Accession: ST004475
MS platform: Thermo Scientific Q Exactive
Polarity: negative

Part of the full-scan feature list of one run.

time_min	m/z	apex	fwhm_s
10.57	105.955	4.3e4	6
10.57	83.001	3.5e4	6
10.58	140.964	1.9e5	6
10.58	334.026	1.1e5	9
10.58	669.060	1.1e5	10
10.58	633.127	6.0e4	13
10.59	743.072	1.1e5	9
10.59	156.999	8.4e4	7
10.59	613.139	6.6e4	12
10.59	306.067	5.2e4	12
10.63	306.040	3.7e4	17
10.64	156.999	8.6e4	3
10.64	134.865	7.0e4	174
10.65	179.038	2.1e5	6
10.65	132.868	1.2e5	171
10.66	98.974	7.5e4	36
10.68	97.000	1.2e5	6
10.68	78.982	4.1e4	7
10.69	105.955	3.6e4	6
10.70	141.071	1.9e5	6
10.70	481.977	8.1e4	18
10.70	156.999	8.0e4	3
10.70	423.030	8.0e4	19
10.70	402.011	3.6e4	16
10.71	140.963	1.7e5	4
10.71	217.108	3.6e4	26
10.74	78.937	4.1e4	15
10.76	140.963	1.9e5	20
10.79	105.955	3.3e4	8
10.82	156.999	8.4e4	8
10.83	96.939	1.0e5	23
10.84	137.991	3.1e4	116
10.86	83.001	4.3e4	14
10.91	141.070	1.9e5	10
10.91	78.981	3.8e4	17
10.97	156.999	8.5e4	8
10.97	521.983	5.6e4	27
10.98	96.940	6.7e4	5
11.01	141.071	1.9e5	5
11.04	442.017	4.8e4	29
